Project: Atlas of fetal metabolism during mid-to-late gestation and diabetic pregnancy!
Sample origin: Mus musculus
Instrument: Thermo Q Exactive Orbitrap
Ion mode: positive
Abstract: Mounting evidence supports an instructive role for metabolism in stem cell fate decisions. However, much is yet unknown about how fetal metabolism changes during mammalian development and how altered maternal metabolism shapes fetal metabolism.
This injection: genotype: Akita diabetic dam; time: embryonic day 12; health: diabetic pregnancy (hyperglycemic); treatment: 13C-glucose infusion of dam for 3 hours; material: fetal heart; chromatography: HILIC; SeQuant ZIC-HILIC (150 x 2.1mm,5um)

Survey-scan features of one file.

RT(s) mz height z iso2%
777 315.1486 5.9e3 - -
777 165.1019 5.9e3 - -
777 342.1690 5.8e3 - -
777 181.1218 5.7e3 - -
781 386.2057 2.2e5 1 -
781 219.0823 1.2e5 1 -
781 238.1142 3.8e4 - -
781 219.1081 3.4e4 - -
781 295.0769 3.0e4 - -
781 212.0809 2.8e4 - -
781 254.0917 2.8e4 - -
781 237.0806 2.8e4 - -
781 70.0651 2.6e4 - -
781 349.2296 2.4e4 - -
781 317.0587 2.2e4 - -
781 371.2113 2.0e4 - -
781 213.0742 1.8e4 - -
781 259.0746 1.7e4 - -
781 408.1876 1.5e4 - -
781 154.9900 1.3e4 - -
781 319.0292 1.0e4 - -
781 262.1430 1.0e4 - -
781 284.1961 9.9e3 - -
781 200.1641 8.9e3 - -
781 157.1082 8.9e3 - -
781 596.2893 8.3e3 - -
781 134.0809 7.6e3 - -
781 184.9657 6.8e3 - -
781 528.4970 6.3e3 - -
781 137.0247 5.9e3 - -
781 232.1174 5.8e3 - -
781 227.1383 5.7e3 - -
784 175.1436 1.4e5 - -
784 158.0922 9.0e4 1 -
784 257.1523 3.6e4 - -
784 175.1350 2.5e4 - -
784 175.1392 1.9e4 - -
784 276.0735 1.8e4 - -
784 130.0974 1.5e4 - -
784 235.0976 1.5e4 - -
784 235.0559 1.2e4 - -
784 295.1182 1.1e4 - -
784 508.0018 8.3e3 - -
784 339.0405 7.3e3 - -
784 299.2573 7.1e3 - -
784 253.0957 6.9e3 - -
784 317.0468 6.8e3 - -
784 376.0165 6.5e3 - -
784 244.9324 6.5e3 - -
784 279.0928 5.9e3 - -
784 253.0579 5.8e3 - -
787 175.0943 1.3e5 - -
787 175.0573 1.1e5 - -
787 212.0122 5.8e4 - -
787 158.9217 9.4e3 - -
787 118.0508 6.2e3 - -
787 272.0321 5.5e3 - -
791 255.0969 1.8e4 - -
791 165.0672 1.5e4 - -
791 262.9063 8.3e3 - -
791 246.2424 7.4e3 - -
791 196.1175 7.0e3 - -
791 213.1230 6.5e3 - -
791 187.1324 5.8e3 - -
791 143.0700 5.8e3 - -
794 175.1036 1.9e4 - -
794 336.9140 1.2e4 - -
794 183.9745 7.6e3 - -
794 154.0860 6.4e3 - -
797 137.0708 1.7e5 1 3
797 212.0608 9.0e4 - -
797 162.9067 6.8e3 - -
797 354.2837 6.3e3 - -
801 320.2171 4.2e4 - -
801 178.9858 1.1e4 - -
801 322.2238 8.6e3 - -
801 124.0411 8.2e3 - -
801 180.9037 7.9e3 - -
801 230.1744 5.4e3 - -
801 278.2109 5.0e3 - -
804 326.2371 2.1e4 - -
804 223.9538 1.7e4 - -
804 321.2204 1.7e4 - -
804 201.1121 7.9e3 - -
804 266.9140 4.9e3 - -
804 150.0264 4.6e3 - -
804 342.2006 4.2e3 - -
807 323.2272 8.4e3 - -
807 316.2836 5.6e3 - -
807 246.9214 4.5e3 - -
807 362.0220 4.3e3 - -
811 217.9495 2.1e4 - -
811 242.9988 1.1e4 - -
811 179.0102 9.2e3 - -
811 189.2032 7.7e3 - -
811 189.1229 7.3e3 - -
811 142.1225 7.0e3 - -
811 240.9245 6.5e3 - -
811 200.9677 6.3e3 - -
811 309.0927 5.5e3 - -
811 288.2523 5.4e3 - -
811 208.9342 5.0e3 - -
811 186.1850 4.5e3 - -
815 142.9478 7.8e4 - -
815 211.1164 3.3e4 - -
815 190.1314 2.9e4 - -
815 144.1129 1.8e4 - -
815 400.2223 1.5e4 - -
815 222.9205 1.1e4 - -
815 233.0982 1.0e4 - -
815 281.2660 6.2e3 - -
815 369.9994 6.0e3 - -
815 208.1543 5.8e3 - -
815 214.1796 5.5e3 - -
818 201.9725 1.3e4 - -
818 193.0014 1.1e4 - -
818 220.9247 1.0e4 - -
818 124.0038 5.2e3 - -
818 222.1119 5.2e3 - -
821 212.0735 2.5e4 - -
821 212.1132 2.3e4 - -
821 189.1649 8.5e3 - -
821 110.0714 6.1e3 - -
821 245.1490 5.7e3 - -
821 166.0496 5.5e3 - -
821 272.2577 4.4e3 - -
821 298.2731 4.2e3 - -
825 153.0504 4.9e3 - -
828 212.0647 3.8e4 - -
828 100.0396 5.4e3 - -
832 118.0732 7.1e3 - -
832 137.0807 3.9e3 - -
835 279.9140 5.9e4 - -
835 284.8693 5.9e4 - -
835 360.9051 1.4e4 - -
835 473.9749 1.3e4 - -
835 366.9096 9.5e3 - -
835 495.9568 8.6e3 - -
835 300.8432 8.1e3 - -
835 344.9276 7.1e3 - -
835 278.8611 7.0e3 - -
835 320.9276 6.9e3 - -
835 259.9365 6.1e3 - -
835 325.8832 5.7e3 - -
835 382.8863 5.5e3 - -
835 347.8775 5.3e3 - -
839 262.8875 1.1e5 - -
839 274.9585 1.0e5 - -
839 306.8512 2.0e4 - -
839 325.8957 1.9e4 - -
839 469.0193 1.6e4 - -
839 514.8568 8.1e3 - -
839 316.9271 7.1e3 - -
839 328.8328 5.8e3 - -
839 104.0423 4.6e3 - -
839 91.0542 4.1e3 - -
842 212.1306 7.3e4 1 -
842 164.1360 4.5e3 - -
842 316.1608 4.2e3 - -
842 170.1285 4.1e3 - -
845 212.1757 5.6e4 - -
845 212.0579 5.1e4 - -
845 118.0906 5.4e3 - -
845 303.9016 5.2e3 - -
845 331.0012 5.1e3 - -
849 239.9317 1.3e4 - -
849 124.0410 8.3e3 - -
849 187.9447 3.9e3 - -
852 212.0493 1.1e4 - -
852 174.0758 4.7e3 - -
856 281.2658 7.1e3 - -
856 270.1803 6.8e3 - -
859 337.8980 2.0e5 - -
859 354.9246 1.4e5 - -
859 359.8799 6.1e4 - -
859 364.8353 5.4e4 - -
859 212.0694 9.6e3 - -
859 548.9856 9.4e3 - -
859 468.8574 7.3e3 - -
859 462.8534 6.9e3 - -
859 575.9233 6.2e3 - -
859 380.8095 5.5e3 - -
859 218.1018 4.4e3 - -
859 154.0860 4.3e3 - -
859 187.1437 3.9e3 - -
863 342.8535 5.8e4 - -
863 386.8170 2.1e4 - -
863 400.8941 1.5e4 - -
863 405.8493 1.1e4 - -
863 416.8713 8.1e3 - -
863 396.8931 7.2e3 - -
863 553.9410 6.5e3 - -
863 408.7991 6.3e3 - -
863 244.0328 5.7e3 - -
863 232.1902 4.3e3 - -
863 508.0024 4.3e3 - -
866 250.1794 5.7e3 - -
866 138.0548 4.2e3 - -
869 388.1953 5.4e3 - -
869 212.9853 4.6e3 - -
869 306.1804 4.3e3 - -
873 187.9445 4.7e3 - -
873 110.0715 4.6e3 - -
873 138.0660 4.6e3 - -
876 175.1075 4.6e3 - -
876 227.1998 4.5e3 - -
880 180.0863 7.7e3 - -
880 118.0500 4.3e3 - -
880 221.0737 3.9e3 - -
883 82.0141 4.4e3 - -
886 497.8863 8.3e3 - -
886 444.8013 7.7e3 - -
886 118.0828 4.5e3 - -
886 237.1227 3.9e3 - -
890 434.8908 3.1e4 - -
890 417.8642 1.6e4 - -
890 439.8464 1.2e4 - -
890 156.9903 9.1e3 - -
890 123.0071 5.2e3 - -
893 212.1754 4.3e4 - -
893 212.0497 1.8e4 - -
893 154.9900 1.6e4 - -
893 137.0247 5.6e3 - -
893 78.9562 5.0e3 - -
893 234.0892 4.5e3 - -
893 172.1095 4.4e3 - -
893 159.1014 4.2e3 - -
897 212.1311 4.8e4 - -
900 212.0625 7.0e4 - -
900 277.0942 4.7e3 - -
900 199.9798 4.2e3 - -
904 103.0869 5.6e3 - -
904 124.0038 5.2e3 - -
904 110.0602 4.9e3 - -
904 251.0538 4.8e3 - -
904 171.9926 4.8e3 - -
907 275.0902 2.5e4 - -
907 163.0325 2.0e4 - -
907 118.0731 6.9e3 - -
907 314.1783 5.0e3 - -
907 220.9189 4.8e3 - -
907 342.1689 4.2e3 - -
910 209.0687 1.9e4 - -
910 208.1543 5.3e3 - -
910 362.0220 5.3e3 - -
910 272.2577 5.1e3 - -
910 118.0906 4.9e3 - -
910 246.2423 4.5e3 - -
910 323.1691 4.2e3 - -
914 212.0746 2.1e4 - -
914 354.2839 4.3e3 - -
917 206.1388 4.9e3 - -
917 226.9037 4.5e3 - -
917 198.1486 4.2e3 - -
921 202.0682 1.1e4 - -
921 220.1323 5.3e3 - -
921 200.9676 5.0e3 - -
921 82.0142 4.2e3 - -
924 212.1784 3.6e4 - -
924 171.1201 5.9e3 - -
924 161.0918 5.5e3 - -
924 187.1325 5.0e3 - -
924 101.0600 4.4e3 - -
927 388.1952 4.8e3 - -
931 216.1591 5.1e3 - -
934 212.1082 2.4e4 - -
934 145.1081 2.0e4 - -
934 157.0282 1.2e4 - -
934 244.9020 5.7e3 - -
934 244.0328 4.8e3 - -
934 213.1843 4.6e3 - -
934 216.1953 4.5e3 - -
934 276.0534 4.0e3 - -
938 124.0411 8.0e3 - -
938 335.1566 5.3e3 - -
938 94.0655 4.6e3 - -
941 104.0821 1.7e4 - -
941 130.0973 6.7e3 - -
941 418.8917 6.5e3 - -
941 204.1593 6.1e3 - -
941 354.0228 6.0e3 - -
941 121.9730 5.6e3 - -
941 189.1482 5.3e3 - -
941 205.1180 4.0e3 - -
945 291.0678 2.4e4 - -
945 195.9738 7.3e3 - -
945 199.0142 4.5e3 - -
945 129.0657 4.4e3 - -
945 284.9872 4.2e3 - -
948 274.0562 2.6e4 - -
948 118.0518 5.6e3 - -
948 212.0473 5.5e3 - -
948 222.1119 4.9e3 - -
948 394.1880 4.6e3 - -
948 104.0427 4.4e3 - -
951 212.1744 2.7e4 - -
951 213.1844 5.1e3 - -
951 178.9026 4.5e3 - -
955 97.9916 3.2e4 - -
955 120.1019 1.2e4 - -
955 212.9852 5.1e3 - -
955 280.9829 5.1e3 - -
955 122.9698 5.1e3 - -
955 108.0809 4.2e3 - -
955 116.1071 4.1e3 - -
958 240.9974 4.8e3 - -
958 218.1016 4.6e3 - -
962 406.2213 5.3e3 - -
962 299.2572 4.5e3 - -
962 284.1959 4.1e3 - -
965 269.0038 5.0e3 - -
969 212.0585 6.3e4 - -
969 122.0063 3.7e4 - -
969 239.9635 1.0e4 - -
972 212.1262 6.8e4 - -
972 197.0084 1.3e4 - -
972 212.0659 1.3e4 - -
972 351.9362 9.2e3 - -
972 212.1144 9.0e3 - -
972 277.0942 4.2e3 - -
972 232.1901 4.2e3 - -
975 141.0506 3.2e4 - -
975 150.0264 3.8e3 - -
979 162.0702 7.3e3 - -
979 394.1880 4.1e3 - -
982 221.0167 1.1e4 - -
982 199.9897 8.0e3 - -
982 220.9189 5.4e3 - -
982 304.9862 5.1e3 - -
982 155.9899 5.0e3 - -
982 325.9596 4.9e3 - -
982 80.0500 4.7e3 - -
982 138.0547 4.5e3 - -
982 154.0860 4.3e3 - -
986 212.1777 4.6e4 - -
986 253.9661 6.5e3 - -
986 252.0479 5.6e3 - -
989 212.1208 1.1e4 - -
989 260.9970 1.0e4 - -
989 124.0410 8.7e3 - -
989 233.9672 6.1e3 - -
989 240.0474 4.7e3 - -
993 143.0393 1.1e5 - -
993 212.1368 2.3e4 - -
993 251.9774 9.1e3 - -
993 271.0897 8.3e3 - -
993 261.9452 8.1e3 - -
993 337.9394 5.1e3 - -
993 82.0142 4.3e3 - -
996 197.0165 5.0e4 - -
996 273.9592 2.6e4 - -
996 274.9929 1.4e4 - -
996 250.9936 1.3e4 - -
996 375.9363 5.5e3 - -
996 159.1013 4.6e3 - -
996 175.1074 3.7e3 - -
999 137.9836 5.0e4 - -
999 258.1189 4.8e4 1 -
999 198.0006 2.4e4 - -
999 290.0337 2.3e4 - -
999 203.9932 6.5e3 - -
999 259.9621 6.3e3 - -
999 213.1320 5.6e3 - -
999 331.0013 5.0e3 - -
1003 212.1139 2.2e4 - -
1003 199.9955 1.9e4 - -
1003 173.0166 1.2e4 - -
1003 226.1794 4.5e3 - -
1003 205.1180 4.4e3 - -
1006 212.0098 2.1e4 - -
1006 212.1171 1.5e4 - -
1006 245.0194 8.4e3 - -
1006 163.0750 6.2e3 - -
1006 217.0067 5.0e3 - -
1006 100.0396 4.8e3 - -
1006 150.0264 4.7e3 - -
1006 280.9830 4.7e3 - -
1006 263.9600 4.6e3 - -
1006 255.2313 4.3e3 - -
1006 277.9567 4.0e3 - -
1010 374.9023 9.1e3 - -
1010 153.0907 8.2e3 - -
1010 346.9808 6.1e3 - -
1010 175.9896 6.0e3 - -
1010 245.1491 5.3e3 - -
1010 213.0640 4.7e3 - -
1010 223.9794 4.1e3 - -
1010 256.9828 3.6e3 - -
1013 119.0396 7.2e4 - -
1013 174.0006 1.3e4 - -
1013 120.0236 9.4e3 - -
1013 219.9706 7.8e3 - -
1013 254.0629 7.3e3 - -
1013 359.9208 5.3e3 - -
1013 94.0655 4.7e3 - -
1013 172.1095 4.0e3 - -
1013 258.9280 3.8e3 - -
1017 297.9593 2.0e4 - -
1017 96.9576 1.4e4 - -
1017 247.9822 1.1e4 - -
